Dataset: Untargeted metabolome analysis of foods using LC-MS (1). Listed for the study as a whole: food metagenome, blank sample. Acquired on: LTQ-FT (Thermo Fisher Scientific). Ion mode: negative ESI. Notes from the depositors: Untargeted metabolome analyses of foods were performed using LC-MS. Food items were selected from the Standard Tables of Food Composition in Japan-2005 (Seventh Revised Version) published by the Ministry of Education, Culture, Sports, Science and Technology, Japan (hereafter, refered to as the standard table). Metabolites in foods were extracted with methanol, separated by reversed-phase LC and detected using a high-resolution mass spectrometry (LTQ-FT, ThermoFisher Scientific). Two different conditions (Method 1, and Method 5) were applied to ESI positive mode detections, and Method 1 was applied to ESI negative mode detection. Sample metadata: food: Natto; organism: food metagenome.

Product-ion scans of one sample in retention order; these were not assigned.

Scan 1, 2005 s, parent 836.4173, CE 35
535.2169[1]
553.4042[6]
800.4714[1]
818.3908[100]

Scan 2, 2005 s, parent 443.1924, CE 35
142.9509[10]
161.0573[15]
189.1121[15]
197.0223[7]
214.1382[16]
215.1811[11]
219.0952[26]
222.9905[9]
228.0560[13]
237.1216[26]
239.1593[7]
258.1338[17]
281.1592[31]
306.0161[6]
307.2274[11]
311.0181[22]
312.2520[21]
313.2018[72]
314.2979[24]
323.1116[7]
324.2030[9]
325.2688[46]
326.2833[13]
327.2702[59]
328.3115[36]
356.3660[12]
367.2453[17]
381.2896[24]
398.3060[49]
399.3249[42]
400.2079[7]
412.2996[85]
413.2768[61]
421.2689[8]
424.3931[57]
425.2760[100]

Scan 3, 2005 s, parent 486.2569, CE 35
197.2186[3]
223.1799[2]
227.1617[1]
238.1602[15]
239.1769[2]
241.1906[51]
244.2408[3]
259.0883[1]
284.2722[1]
355.2054[2]
367.3456[5]
370.3298[4]
371.3640[8]
372.2045[1]
385.2846[28]
399.4137[3]
421.3739[2]
424.2854[3]
425.4145[2]
433.3475[2]
438.3731[4]
439.3121[2]
442.2686[100]
450.5287[1]
451.2469[6]
452.3461[2]
455.2869[16]
456.4242[23]
467.4100[14]
468.3159[69]
469.3699[9]

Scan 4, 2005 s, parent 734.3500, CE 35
585.2096[1]
586.3065[1]
603.4227[12]
604.6468[1]
689.5174[2]
690.5305[2]
697.4490[1]
698.3889[2]
699.4605[1]
703.4375[4]
704.5030[2]
715.4286[38]
716.4040[100]
724.9446[1]

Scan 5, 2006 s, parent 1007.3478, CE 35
337.2338[12]
440.9443[3]
483.3056[53]
484.3351[37]
525.2561[9]
604.3894[5]
641.5694[4]
667.4498[5]
668.2716[4]
680.5769[4]
685.5460[3]
696.3599[3]
727.2153[11]
728.3056[6]
769.3640[11]
770.3329[10]
787.4432[20]
788.4149[17]
810.4844[3]
829.2877[5]
830.2490[14]
843.6483[6]
844.4673[6]
847.5145[10]
848.2314[8]
888.9460[5]
890.2806[13]
918.4143[6]
919.5374[3]
945.4778[6]
948.1826[4]
961.6451[3]
963.4597[56]
964.4631[11]
989.3123[49]
990.2971[100]

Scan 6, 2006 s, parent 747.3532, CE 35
628.3026[1]
642.3998[2]
685.6336[2]
703.6194[2]
711.4022[2]
712.4097[1]
717.3796[3]
728.2561[1]
729.4405[100]
730.4937[3]

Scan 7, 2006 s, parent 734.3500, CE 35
505.4536[2]
585.3582[1]
603.3109[9]
698.3654[2]
715.5397[18]
716.3993[100]

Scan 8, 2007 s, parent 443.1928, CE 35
142.9433[6]
160.9420[9]
183.0976[5]
199.1294[7]
201.0986[7]
214.2119[6]
219.1649[6]
225.2603[27]
226.2446[7]
227.2881[5]
228.2346[7]
237.1747[11]
241.2178[5]
258.2391[6]
281.2161[29]
307.2608[13]
311.2419[21]
312.3158[15]
313.3272[39]
314.2537[23]
324.3806[10]
325.2637[47]
326.7301[7]
327.4037[53]
328.3446[39]
338.3531[6]
353.3861[8]
356.2370[6]
367.3243[14]
380.4044[5]
398.3042[31]
399.2596[19]
412.2970[100]
413.3882[30]
424.3338[39]
425.3419[88]

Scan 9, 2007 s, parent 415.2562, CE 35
228.1393[2]
310.1873[1]
328.3257[27]
352.2001[4]
353.2940[17]
370.2867[4]
371.3642[7]
385.2577[100]
397.3568[11]

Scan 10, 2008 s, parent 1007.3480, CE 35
337.2194[7]
338.2199[5]
440.9788[5]
456.4775[5]
483.3122[52]
484.2151[18]
525.2618[9]
566.8461[5]
667.2708[5]
727.1073[13]
728.4010[8]
759.5384[4]
770.2748[8]
787.3312[11]
788.3254[21]
805.2316[6]
825.3990[7]
829.1399[13]
844.2758[5]
848.2418[13]
886.3086[8]
889.2511[5]
890.2253[6]
919.5089[13]
932.6328[5]
945.6504[6]
947.6725[6]
961.7738[6]
962.7766[8]
963.4543[81]
964.5055[12]
971.4707[4]
977.4978[14]
978.5337[9]
989.3906[100]
990.4705[83]

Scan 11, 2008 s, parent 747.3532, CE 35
319.1555[2]
399.3201[1]
418.4477[1]
642.3505[1]
685.4382[2]
703.4541[6]
711.5092[2]
712.5889[5]
717.4186[2]
729.3369[100]
730.4239[2]

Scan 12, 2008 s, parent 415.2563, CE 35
228.1996[2]
299.2270[1]
310.2277[1]
328.3055[27]
352.2473[4]
353.3822[15]
370.3400[4]
371.2938[7]
385.3155[100]
396.2273[1]
397.3640[11]

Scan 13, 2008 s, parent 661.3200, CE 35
312.2502[1]
329.3245[1]
427.4258[1]
598.4126[5]
599.4172[4]
616.4654[3]
617.4913[3]
624.3580[2]
625.3563[8]
626.4529[4]
631.4846[1]
642.4022[80]
643.3299[100]
644.4119[8]

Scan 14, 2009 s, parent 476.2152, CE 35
171.0962[2]
196.1615[3]
217.1425[1]
228.1599[3]
258.1940[5]
292.3105[1]
314.1726[2]
371.2965[3]
389.2636[60]
414.3215[8]
431.4680[1]
432.2868[2]
446.3558[100]
457.2282[1]
458.2707[15]

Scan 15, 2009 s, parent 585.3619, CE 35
437.3378[3]
541.4930[6]
567.3964[100]

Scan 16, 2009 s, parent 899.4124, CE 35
383.3016[13]
386.2714[1]
423.3937[1]
494.3740[43]
495.2611[6]
512.3162[86]
592.2661[22]
610.3983[3]
666.4463[1]
720.5638[2]
766.2459[2]
767.4056[6]
785.3626[10]
803.4496[1]
810.4032[3]
820.3878[1]
821.4611[4]
837.4076[11]
838.4769[6]
847.2103[3]
855.3890[29]
863.3752[6]
864.4205[7]
865.3663[15]
868.3329[1]
869.4626[2]
880.8119[13]
881.4781[100]
882.4872[38]

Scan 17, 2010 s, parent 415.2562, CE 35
228.1871[3]
253.0814[1]
299.2856[1]
328.3057[30]
352.2588[4]
353.3950[16]
370.3048[4]
371.3447[7]
385.3178[100]
397.3033[11]

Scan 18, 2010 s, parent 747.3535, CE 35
685.3629[2]
712.4958[1]
729.3900[100]
730.4535[3]

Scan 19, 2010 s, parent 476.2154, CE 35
171.0818[2]
196.1793[2]
228.1341[3]
258.0955[4]
314.3264[2]
326.2052[1]
371.2990[2]
389.2927[70]
414.3544[10]
432.3532[2]
446.2833[100]
457.4688[2]
458.3033[15]

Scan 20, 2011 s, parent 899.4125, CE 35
383.4051[13]
423.3436[1]
494.3613[51]
495.4132[6]
512.3486[95]
592.3176[25]
609.6547[1]
610.4055[2]
720.4393[2]
767.4608[5]
785.3377[9]
792.3939[2]
810.5533[3]
820.4615[1]
821.3212[4]
837.3871[10]
838.4135[7]
847.4034[6]
854.4565[2]
855.4937[27]
863.3417[6]
864.3455[10]
865.4427[15]
869.4835[1]
880.6542[12]
881.4114[100]
882.5181[38]

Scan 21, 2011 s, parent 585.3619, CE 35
437.3923[3]
541.3885[6]
567.3574[100]

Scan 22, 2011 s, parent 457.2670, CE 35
144.9827[1]
146.0503[2]
229.2397[7]
310.1983[2]
328.3174[100]
341.2669[1]
412.2674[2]
413.4002[10]
439.2898[9]

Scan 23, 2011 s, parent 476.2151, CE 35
171.0892[1]
196.1234[3]
228.2252[3]
258.1157[4]
292.2079[1]
300.2187[1]
314.2994[2]
326.1779[2]
371.3512[1]
389.2552[66]
414.3031[8]
431.2783[1]
432.4243[2]
446.3479[100]
457.2995[2]
458.3195[15]

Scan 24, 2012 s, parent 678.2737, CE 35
224.1666[1]
260.2280[2]
300.1503[2]
381.2693[1]
463.2166[11]
543.2639[5]
548.4391[1]
561.2452[54]
633.3979[2]
634.5048[1]
642.3382[3]
643.3904[1]
647.4565[4]
659.5563[18]
660.3204[100]
661.3812[3]

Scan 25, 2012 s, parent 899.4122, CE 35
383.3580[11]
423.3177[2]
476.4118[1]
494.3447[53]
495.3769[5]
512.3397[95]
592.3039[27]
610.4695[2]
720.4810[3]
766.5483[1]
767.3807[4]
785.4410[10]
792.3981[2]
810.5883[3]
820.3359[1]
821.4717[3]
837.4025[11]
838.4238[8]
847.0897[2]
847.7038[2]
855.4329[30]
863.4683[7]
864.4625[9]
865.4878[13]
880.7629[8]
881.4462[100]
882.4374[29]

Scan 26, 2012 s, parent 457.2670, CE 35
128.0077[1]
145.9701[3]
229.2340[7]
328.2540[100]
412.8802[4]
438.4599[2]
439.3849[6]

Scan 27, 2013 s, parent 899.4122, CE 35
383.3208[13]
384.3973[2]
386.1633[2]
423.4368[3]
494.3942[46]
495.3716[17]
496.3372[2]
512.3768[98]
513.4567[22]
592.3269[22]
593.3475[6]
610.3903[3]
720.4545[2]
766.6489[2]
767.4723[5]
768.4857[2]
785.4332[9]
786.5249[4]
810.4189[4]
820.3436[3]
821.4883[3]
822.3751[1]
837.4387[9]
838.3933[13]
839.5266[4]
846.7183[2]
847.4010[4]
855.4476[27]
856.5200[10]
863.4593[4]
864.4052[11]
865.3505[19]
866.4537[5]
881.4340[100]
882.4031[77]
883.4616[14]

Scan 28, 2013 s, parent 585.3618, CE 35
437.3478[4]
540.3492[1]
541.3301[8]
550.4391[1]
555.5263[1]
567.3857[100]

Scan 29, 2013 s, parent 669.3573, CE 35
315.1957[2]
341.3671[1]
354.2283[3]
355.3234[1]
394.3411[5]
398.3848[5]
428.3752[5]
522.3621[14]
534.3998[1]
540.4646[1]
552.3167[5]
553.4028[13]
554.5540[2]
621.3885[2]
622.3997[1]
625.4378[2]
639.4005[100]
650.4316[9]
651.3636[29]
652.4733[1]

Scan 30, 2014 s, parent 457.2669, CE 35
146.1029[2]
229.2081[8]
328.2723[100]
413.4212[10]
438.4656[2]
439.3369[6]

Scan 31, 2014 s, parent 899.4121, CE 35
369.2932[2]
383.3284[14]
384.3341[3]
386.2855[1]
423.2947[1]
494.3666[43]
495.3666[21]
496.4635[3]
512.3826[100]
513.4595[24]
592.3387[20]
593.3229[9]
610.3380[3]
720.4091[2]
767.3904[3]
768.5423[1]
785.4178[12]
786.4711[4]
810.4932[3]
820.5955[2]
821.3835[3]
822.3138[1]
837.4896[10]
838.5070[11]
839.5627[3]
847.3406[4]
848.3752[2]
855.4903[25]
856.5135[11]
863.3167[4]
864.4577[10]
865.4203[21]
866.5071[6]
881.4500[94]
882.4102[82]
883.5096[17]

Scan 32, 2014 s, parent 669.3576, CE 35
313.1735[1]
315.2851[2]
340.3490[2]
341.3687[1]
354.3787[3]
394.3415[5]
398.3249[4]
428.3024[5]
504.3195[2]
522.3759[14]
534.4023[2]
552.3858[6]
553.4649[11]
554.4953[2]
621.4400[2]
624.2938[2]
625.4442[2]
633.4805[1]
639.4428[100]
650.4849[8]
651.4084[27]
652.5148[2]

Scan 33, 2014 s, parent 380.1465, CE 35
180.0672[6]
249.1874[2]
350.2758[100]
362.2306[4]

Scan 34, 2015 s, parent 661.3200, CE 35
329.2849[1]
598.3729[4]
599.4501[2]
616.4459[2]
617.4792[1]
624.4742[2]
625.3975[6]
626.4650[2]
642.3972[100]
643.3476[50]
644.4036[4]

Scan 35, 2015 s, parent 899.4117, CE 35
383.3167[13]
384.3565[2]
386.2589[2]
423.3810[3]
494.3968[52]
495.3391[22]
496.4971[2]
512.3802[100]
513.3474[28]
592.3214[20]
593.3794[8]
610.3372[3]
611.6951[1]
720.4740[2]
766.3494[1]
767.4096[6]
768.3912[2]
785.4271[13]
786.4692[4]
810.4171[3]
811.2723[2]
820.4374[2]
821.3305[4]
837.3880[8]
838.3697[13]
839.4139[2]
847.4630[4]
855.4671[23]
856.5392[11]
863.3226[4]
864.4114[13]
865.4356[19]
866.5191[6]
881.4390[98]
882.4320[90]
883.4175[19]

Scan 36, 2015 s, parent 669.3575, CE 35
281.0468[1]
315.1983[2]
340.2444[1]
354.3213[3]
355.3514[1]
394.2520[6]
398.3671[4]
428.2813[6]
504.3190[1]
522.3226[14]
534.3618[1]
552.3595[5]
553.4592[9]
554.5279[2]
621.4805[2]
625.4645[1]
639.4984[100]
650.4217[6]
651.3925[27]
652.3950[2]

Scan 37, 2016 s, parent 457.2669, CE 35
146.0129[2]
229.2317[7]
328.2832[100]
329.2971[18]
413.3750[7]
414.3495[3]
439.3191[2]
440.3192[1]

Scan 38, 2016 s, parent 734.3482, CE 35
505.3368[6]
585.3499[4]
603.3321[30]
698.3871[3]
715.6230[14]
716.4094[100]

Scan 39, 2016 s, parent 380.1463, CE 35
180.0853[5]
199.0144[1]
249.1113[2]
350.2062[100]
362.2586[3]

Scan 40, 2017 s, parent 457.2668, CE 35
146.0592[2]
229.1519[6]
328.2822[100]
329.3713[16]
413.3769[8]
414.4251[3]
439.3404[1]
